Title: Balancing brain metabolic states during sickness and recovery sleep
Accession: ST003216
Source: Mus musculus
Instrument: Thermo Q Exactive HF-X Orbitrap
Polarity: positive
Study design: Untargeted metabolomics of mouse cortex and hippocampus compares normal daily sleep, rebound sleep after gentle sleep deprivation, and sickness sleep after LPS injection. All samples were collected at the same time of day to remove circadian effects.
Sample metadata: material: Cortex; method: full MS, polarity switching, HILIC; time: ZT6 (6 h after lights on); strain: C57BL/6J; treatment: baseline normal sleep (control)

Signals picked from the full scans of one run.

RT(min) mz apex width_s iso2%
14.68 135.1015 2.8e6 16 -
14.68 176.9758 8.9e5 63 -
14.68 352.9475 4.7e5 91 -
14.68 212.0695 3.0e5 6 -
14.72 111.0440 2.7e5 280 -
14.76 352.9910 2.5e5 9 -
14.79 124.0968 2.2e6 27 -
14.79 152.1281 1.5e6 15 -
14.79 176.9522 6.4e5 9 -
14.83 176.9667 9.2e5 43 -
14.83 352.9233 5.7e5 46 -
14.85 176.9897 6.9e5 6 -
14.85 193.9926 3.4e5 17 -
14.85 352.9877 2.9e5 7 -
14.87 173.0809 1.0e6 407 -
14.89 104.0705 4.5e6 17 -
14.89 194.0844 4.1e6 30 -
14.89 171.1127 2.6e6 136 -
14.89 132.1019 2.2e6 18 -
14.89 212.0901 4.4e5 8 -
14.91 135.1015 2.8e6 11 -
14.92 212.0697 2.9e5 22 -
14.94 114.0662 2.1e6 74 -
15.00 352.8838 2.6e5 8 -
15.02 176.9526 6.8e5 12 -
15.02 352.9233 5.8e5 37 -
15.02 212.0893 4.2e5 44 -
15.02 212.0901 3.5e5 11 -
15.02 193.9928 3.3e5 25 -
15.06 98.9841 1.6e6 17 -
15.06 195.1227 3.3e5 168 -
15.07 122.0811 2.7e6 8 -
15.09 212.1211 2.7e5 8 -
15.11 217.9977 5.2e6 17 -
15.13 104.0705 4.4e6 7 -
15.13 132.1018 2.2e6 7 -
15.17 122.0811 2.8e6 7 -
15.17 176.9896 6.5e5 6 -
15.17 194.0192 2.6e5 39 -
15.19 394.8910 8.5e5 212 -
